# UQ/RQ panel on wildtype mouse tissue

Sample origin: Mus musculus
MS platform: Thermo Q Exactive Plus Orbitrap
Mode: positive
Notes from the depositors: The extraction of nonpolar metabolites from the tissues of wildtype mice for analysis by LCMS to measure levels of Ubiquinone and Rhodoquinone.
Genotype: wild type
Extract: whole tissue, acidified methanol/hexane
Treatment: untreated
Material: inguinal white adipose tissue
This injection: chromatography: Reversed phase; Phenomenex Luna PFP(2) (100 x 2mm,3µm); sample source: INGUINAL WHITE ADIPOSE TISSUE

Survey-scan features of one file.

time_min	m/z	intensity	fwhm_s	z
4.95	608.6	2.3e4	4	-
4.95	746.0	2.3e4	2	-
4.95	774.6	1.8e4	9	-
4.95	705.0	1.1e4	2	-
4.95	752.6	1.1e4	3	-
4.95	668.6	1.0e4	10	-
4.95	692.0	9.9e3	4	-
4.96	675.5	4.8e4	6	1
4.96	812.7	4.0e4	6	-
4.96	822.7	3.7e4	15	-
4.96	802.6	3.2e4	6	1
4.96	818.7	2.6e4	8	-
4.96	753.6	2.0e4	2	-
4.96	609.6	2.0e4	4	-
4.96	773.7	1.9e4	4	-
4.96	796.7	1.9e4	6	-
4.96	706.0	1.5e4	4	-
4.96	720.0	9.4e3	18	-
4.97	785.7	3.3e4	12	-
4.97	817.7	2.7e4	14	-
4.98	615.5	4.8e4	4	-
4.98	633.5	3.1e4	9	-
4.98	617.5	2.8e4	4	1
4.98	652.6	2.4e4	8	-
4.98	793.7	2.3e4	4	-
4.98	764.7	1.2e4	7	-
4.98	664.6	1.0e4	15	-
4.98	818.1	1.0e4	3	-
4.99	977.7	3.7e4	17	1
4.99	649.6	3.0e4	2	-
4.99	628.5	2.7e4	7	-
4.99	647.6	2.5e4	4	-
4.99	745.6	2.1e4	7	-
4.99	993.7	1.5e4	5	-
4.99	995.7	1.3e4	4	-
4.99	826.2	1.2e4	6	-
5.00	771.6	4.2e4	4	1
5.00	972.8	2.9e4	6	1
5.00	642.6	2.2e4	4	1
5.00	782.7	1.9e4	4	-
5.00	629.5	1.8e4	4	-
5.00	796.7	1.4e4	7	-
5.00	741.6	1.2e4	3	-
5.01	787.6	3.4e4	9	-
5.01	694.5	9.1e3	3	-
5.02	766.7	4.8e4	5	1
5.02	674.6	3.5e4	5	1
5.02	798.7	3.3e4	9	-
5.02	807.7	2.5e4	10	-
5.02	633.6	1.9e4	3	-
5.02	740.6	1.4e4	4	-
5.02	695.5	1.2e4	4	-
5.02	790.7	1.1e4	6	-
5.03	720.6	3.3e4	3	1
5.03	751.5	1.8e4	12	-
5.03	834.2	1.1e4	3	-
5.05	741.5	4.4e4	5	1
5.05	715.5	4.3e4	4	-
5.05	694.6	3.3e4	4	1
5.05	725.6	2.2e4	4	1
5.05	670.6	1.7e4	7	-
5.05	717.6	1.7e4	18	-
5.05	668.6	1.1e4	4	-
5.06	699.5	1.9e4	13	-
5.06	732.7	1.7e4	6	-
5.06	700.6	1.5e4	6	-
5.07	769.7	1.4e4	4	-
5.08	987.7	3.7e4	10	1
5.08	819.7	3.1e4	4	-
5.08	750.5	2.0e4	41	-
5.08	884.2	1.5e4	4	-
5.08	698.7	1.1e4	5	-
5.09	781.6	2.1e4	6	-
5.09	913.2	1.9e4	9	-
5.09	714.7	9.8e3	4	-
5.10	762.7	1.0e4	4	-
5.11	739.6	4.3e4	4	1
5.11	713.4	4.0e4	86	-
5.11	820.7	3.9e4	8	1
5.11	612.2	3.6e4	4	-
5.11	833.7	3.6e4	6	-
5.11	703.4	3.1e4	15	-
5.11	774.6	1.9e4	6	-
5.11	758.6	1.3e4	4	-
5.12	981.3	4.8e4	39	-
5.12	809.6	2.7e4	5	-
5.12	657.5	2.4e4	17	-
5.12	984.3	1.7e4	37	-
5.12	991.7	1.6e4	9	-
5.12	807.7	1.5e4	4	-
5.12	614.8	1.5e4	6	-
5.12	656.5	1.3e4	7	-
5.12	682.8	1.0e4	7	-
5.13	801.7	4.7e4	11	1
5.13	804.7	3.7e4	6	1
5.13	644.5	3.2e4	5	-
5.13	766.5	2.9e4	13	-
5.13	849.7	2.6e4	2	-
5.13	704.5	2.6e4	5	-
5.13	635.6	2.1e4	4	-
